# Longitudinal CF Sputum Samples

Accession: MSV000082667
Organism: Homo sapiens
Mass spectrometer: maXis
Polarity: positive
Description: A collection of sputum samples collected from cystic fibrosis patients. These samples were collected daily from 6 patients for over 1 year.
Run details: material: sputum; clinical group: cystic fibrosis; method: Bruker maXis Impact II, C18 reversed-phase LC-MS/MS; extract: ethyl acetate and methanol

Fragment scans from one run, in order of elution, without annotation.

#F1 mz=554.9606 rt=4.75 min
strong (>30%): 120.0772
medium (5-30%): 70.0603 84.0394 86.0916 141.0648 165.1009 184.0711 202.0798 211.1486 229.1562 230.0748 233.1672 248.1419 253.0981 259.1059 263.1420 276.1387 284.1267

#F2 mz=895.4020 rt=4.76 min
strong (>30%): 895.4026
medium (5-30%): 130.0636 136.0701 273.0744 388.1053 409.2375 501.1810 502.1853 508.3087 509.3168 524.2755 572.2301 623.3361 624.3385 738.3621 739.3633 796.3360 797.3365

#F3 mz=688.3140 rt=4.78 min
strong (>30%): 159.0901 240.0978
medium (5-30%): 86.0922 104.0496 129.0635 132.0783 160.0943 212.1008 290.1326 301.1568 318.1297 318.1823 319.1823 343.1437 371.1365 372.1434 529.2220 557.2175

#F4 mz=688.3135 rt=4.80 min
strong (>30%): 159.0899 240.0978 301.1555
medium (5-30%): 84.0393 104.0492 129.0625 132.0790 160.0933 187.0847 212.1019 290.1327 302.1585 318.1284 318.1823 343.1421 371.1396 529.2229 557.2186

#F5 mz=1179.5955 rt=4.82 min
strong (>30%): 880.4084 1179.6008
medium (5-30%): 356.1437 525.2778 526.2869 650.2458 655.3312 749.3158 802.4006 803.4030 836.3488 881.4207 882.4154 949.4286 967.4327 968.4427 1048.4989 1049.4990

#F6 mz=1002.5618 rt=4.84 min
strong (>30%): 159.0902 373.1891
medium (5-30%): 187.1032 272.1765 297.1577 300.1711 315.1679 374.1922 400.2590 410.2408 428.2506 486.2756 600.3153 630.3830 669.3389 687.3465 782.4225 800.4284

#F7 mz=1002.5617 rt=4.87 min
strong (>30%): 159.0897 373.1875
medium (5-30%): 187.1072 272.1758 297.1552 300.1701 315.1677 374.1918 400.2538 428.2518 483.2374 486.2754 582.3048 600.3138 669.3392 687.3409 782.4196 800.4265

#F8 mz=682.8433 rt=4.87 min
strong (>30%): 263.1385
medium (5-30%): 70.0603 86.0914 173.1258 199.1084 215.1333 225.1229 229.1562 230.0757 264.1411 284.1613 302.1714 339.2070 376.2182 427.2251 431.2019 541.2642 654.3521

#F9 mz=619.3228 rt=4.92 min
strong (>30%): 120.0781 302.1501
medium (5-30%): 70.0606 86.0923 171.1128 205.0954 229.1561 303.1534 477.9839 540.0047
weak (<5%): 129.1031 159.0895 183.1449 188.0767 217.1313 413.9788 541.0107 558.0196

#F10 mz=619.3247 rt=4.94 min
strong (>30%): 86.0916 120.0790 302.1493 540.0092
medium (5-30%): 70.0589 102.0512 110.0684 129.1021 159.0920 303.1549 304.1651 315.1689 393.9677 455.9852 558.0202

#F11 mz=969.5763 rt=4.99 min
strong (>30%): 501.1835 547.2885 572.2216 643.2559 743.4071
medium (5-30%): 169.0973 169.1314 197.1291 227.1747 316.1669 324.2283 379.2005 388.1001 430.2072 431.1952 473.1876 548.2919 573.2233

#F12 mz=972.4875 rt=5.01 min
strong (>30%): 388.0987 473.1886 501.1837 572.2202 643.2558
medium (5-30%): 70.0609 86.0926 231.0637 389.1039 455.1801 502.1855 547.2845 548.2888 573.2254 574.2257 644.2621 645.2634 756.3433

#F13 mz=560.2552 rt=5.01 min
strong (>30%): 159.0901
medium (5-30%): 86.0924 120.0770 129.1000 130.0640 132.0763 160.0931 167.0805 187.0811 201.1191 301.1570 318.1867
weak (<5%): 297.3693

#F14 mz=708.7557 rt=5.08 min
strong (>30%): 86.0926 129.1002 186.1229
medium (5-30%): 84.0772 87.0954 199.1770 201.1230 228.1330 229.1203 299.2104 313.2253 341.2247 342.2035 370.1754 398.2787 404.2461 553.2400 625.4049

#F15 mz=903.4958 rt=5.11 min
strong (>30%): 185.1629 213.1592 342.2042
medium (5-30%): 86.0927 201.1229 214.1616 219.1476 229.1191 243.1345 247.1443 343.2065 376.1926 413.2727 441.2705 489.2712 609.3300 609.8419 682.8651

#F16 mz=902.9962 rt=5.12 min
strong (>30%): 185.1642 213.1587 342.2045 441.2722
medium (5-30%): 72.0762 86.0920 120.0773 186.1678 201.1235 219.1474 229.1193 243.1343 247.1431 343.2076 413.2767 489.2689 588.3408 633.3673

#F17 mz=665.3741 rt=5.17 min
strong (>30%): 86.0913 173.1261 428.2871
medium (5-30%): 87.0505 120.0772 128.1041 129.0984 130.0843 136.0717 141.0991 147.1093 159.0907 169.0952 174.1322 201.1238 260.1988 261.1233 368.1996

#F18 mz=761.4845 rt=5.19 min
strong (>30%): 187.1430 215.1381 226.1561 283.1763 369.2172
medium (5-30%): 70.0600 188.1446 199.1075 252.1338 270.1555 272.1706 302.1714 382.2407 482.2935 513.3393 569.3314 610.9048 626.4237

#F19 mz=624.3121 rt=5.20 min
strong (>30%): 247.1095 622.0287
medium (5-30%): 72.0754 86.0922 110.0689 120.0766 123.0431 185.1623 187.1437 267.1096 285.1365 392.1541 398.2232 414.1740 477.9881 501.2025 529.2027 540.0051

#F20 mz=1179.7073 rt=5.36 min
strong (>30%): 442.2683 739.4349 740.4389
medium (5-30%): 229.1165 280.1613 341.2182 342.2029 440.2865 441.2702 443.2731 555.3574 622.3484 720.4277 721.4272 737.4615 738.4485 839.5117 1179.6978

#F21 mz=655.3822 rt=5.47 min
strong (>30%): 86.0918 212.1020 246.0896 359.1761
medium (5-30%): 70.0597 104.0489 167.0802 200.1382 218.0952 228.1353 229.0632 247.0933 280.1653 298.1771 325.1888 442.2687 472.2599 509.2747

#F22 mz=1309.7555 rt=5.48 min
strong (>30%): 739.4348 740.4360
medium (5-30%): 359.1783 442.2664 458.2435 472.2652 571.3341 741.4370 755.4221 838.4993 850.4713 868.4919 869.5060 1309.7498
weak (<5%): 444.2642 543.3334 572.3273 851.4811

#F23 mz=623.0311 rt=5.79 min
strong (>30%): 477.9869 540.0060 623.0331
medium (5-30%): 165.0432 475.9976

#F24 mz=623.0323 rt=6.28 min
strong (>30%): 177.0902 243.0615 309.1350 455.9928 540.0070 558.0262 623.0322

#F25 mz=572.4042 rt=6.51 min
strong (>30%): 84.0763 129.0993
medium (5-30%): 130.1044 165.0519 171.1129 186.1221 288.1597 305.1819 483.3576 572.4010
weak (<5%): 101.1053 137.0544 163.0738 170.0937 193.0853 255.1178 465.3509 554.3837

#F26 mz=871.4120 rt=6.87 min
strong (>30%): 437.1934 438.1970 453.1683
medium (5-30%): 123.0379 137.0540 197.0776 209.0768 454.1698 454.2055 455.1723 457.2018
weak (<5%): 193.0818 233.0958 331.1639

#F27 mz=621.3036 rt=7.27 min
strong (>30%): 93.0671 323.1640 361.2797 540.0022
medium (5-30%): 197.0793 329.9501

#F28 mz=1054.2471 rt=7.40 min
strong (>30%): 358.1758
medium (5-30%): 70.0600 110.0684 130.0493 184.0740 184.1088 187.0900 202.0821 212.1041 244.1094 259.1060 261.1222 313.1540 338.1838 341.1478 359.1845 451.2708 471.2608

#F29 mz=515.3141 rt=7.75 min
strong (>30%): 104.1036 459.2502
medium (5-30%): 86.0917 146.9794 313.2739 460.2572 478.3261
weak (<5%): 71.0803 137.0945 179.0658 184.0704 314.2711 415.2205 449.2012

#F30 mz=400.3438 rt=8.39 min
strong (>30%): 85.0238 400.3428
medium (5-30%): 86.0271 144.1005 239.2345 341.2689
weak (<5%): 99.0384 109.0981 123.0782 123.1139
